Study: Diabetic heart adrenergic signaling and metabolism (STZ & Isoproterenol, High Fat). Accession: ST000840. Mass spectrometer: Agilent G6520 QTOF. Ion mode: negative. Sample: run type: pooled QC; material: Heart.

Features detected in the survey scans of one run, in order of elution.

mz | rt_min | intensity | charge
347.244 | 4.27 | 1.9e3 | -
862.532 | 4.27 | 1.7e3 | -
85.025 | 4.29 | 2.9e3 | -
719.464 | 4.29 | 2.2e3 | 1
205.188 | 4.29 | 1.3e3 | -
210.066 | 4.29 | 1.1e3 | -
327.382 | 4.29 | 8.8e2 | -
535.288 | 4.30 | 3.1e3 | 1
174.022 | 4.30 | 2.0e3 | -
138.013 | 4.30 | 1.2e3 | -
775.479 | 4.30 | 1.1e3 | -
146.075 | 4.30 | 1.1e3 | -
829.517 | 4.32 | 1.1e3 | -
125.018 | 4.32 | 9.3e2 | -
247.161 | 4.34 | 4.6e3 | 1
271.217 | 4.34 | 4.5e3 | 1
1148.171 | 4.34 | 1.5e3 | 1
744.448 | 4.34 | 9.0e2 | -
297.130 | 4.35 | 3.1e3 | -
176.032 | 4.35 | 1.3e3 | -
720.463 | 4.35 | 1.0e3 | -
447.120 | 4.37 | 4.0e3 | 1
340.318 | 4.37 | 3.3e3 | -
156.057 | 4.37 | 2.6e3 | -
198.066 | 4.37 | 2.5e3 | -
933.528 | 4.37 | 1.9e3 | 1
876.545 | 4.37 | 1.1e3 | -
844.519 | 4.37 | 1.1e3 | 1
248.163 | 4.37 | 1.0e3 | -
219.035 | 4.37 | 9.4e2 | -
128.063 | 4.37 | 9.2e2 | -
922.601 | 4.37 | 9.2e2 | -
439.273 | 4.37 | 8.9e2 | -
533.271 | 4.39 | 1.8e3 | -
573.384 | 4.39 | 8.3e2 | -
557.341 | 4.40 | 9.6e2 | -
729.485 | 4.40 | 9.1e2 | 1
531.256 | 4.42 | 2.5e3 | 1
235.160 | 4.42 | 1.5e3 | -
479.160 | 4.42 | 1.2e3 | -
309.198 | 4.44 | 3.4e3 | -
465.136 | 4.44 | 1.4e3 | -
321.230 | 4.45 | 4.0e3 | -
285.088 | 4.45 | 2.7e3 | -
124.002 | 4.45 | 1.8e3 | -
850.512 | 4.45 | 1.7e3 | -
322.238 | 4.45 | 1.1e3 | -
224.054 | 4.45 | 1.1e3 | -
803.437 | 4.45 | 8.5e2 | -
109.024 | 4.47 | 4.2e3 | -
311.209 | 4.47 | 2.9e3 | 1
555.141 | 4.47 | 9.5e2 | -
355.224 | 4.47 | 8.3e2 | -
269.118 | 4.49 | 3.2e3 | -
1037.046 | 4.49 | 2.1e3 | -
233.146 | 4.49 | 1.6e3 | -
449.136 | 4.49 | 1.4e3 | -
921.601 | 4.49 | 1.4e3 | -
212.058 | 4.49 | 1.0e3 | -
573.378 | 4.49 | 9.4e2 | -
211.071 | 4.50 | 2.0e3 | -
145.993 | 4.50 | 1.9e3 | -
211.161 | 4.50 | 1.9e3 | -
849.501 | 4.50 | 1.6e3 | -
609.355 | 4.50 | 1.2e3 | 1
271.211 | 4.50 | 1.2e3 | -
1017.552 | 4.50 | 8.9e2 | 1
605.386 | 4.52 | 1.2e3 | 1
838.524 | 4.52 | 8.3e2 | 1
359.211 | 4.54 | 2.1e3 | 1
92.923 | 4.54 | 1.0e3 | -
363.211 | 4.54 | 8.4e2 | -
299.190 | 4.55 | 3.0e3 | -
409.293 | 4.57 | 2.3e3 | 1
245.969 | 4.57 | 8.5e2 | -
600.216 | 4.59 | 1.5e3 | -
265.171 | 4.60 | 2.1e3 | 1
849.487 | 4.60 | 1.3e3 | -
784.469 | 4.62 | 2.1e3 | -
291.184 | 4.62 | 9.8e2 | -
360.995 | 4.62 | 9.2e2 | -
852.513 | 4.62 | 8.9e2 | 1
269.118 | 4.64 | 4.0e3 | 1
285.092 | 4.64 | 2.9e3 | -
89.034 | 4.64 | 2.6e3 | -
599.214 | 4.64 | 2.5e3 | -
211.159 | 4.64 | 1.5e3 | -
332.252 | 4.64 | 1.1e3 | -
355.240 | 4.64 | 1.0e3 | -
190.010 | 4.65 | 3.8e3 | -
157.116 | 4.65 | 1.7e3 | -
407.143 | 4.65 | 1.5e3 | -
343.059 | 4.65 | 1.3e3 | -
357.035 | 4.65 | 8.8e2 | -
221.146 | 4.67 | 3.8e3 | -
215.121 | 4.67 | 3.1e3 | 1
288.074 | 4.67 | 1.4e3 | -
300.080 | 4.67 | 8.8e2 | -
407.277 | 4.68 | 1.8e3 | 1
785.476 | 4.70 | 1.2e3 | -
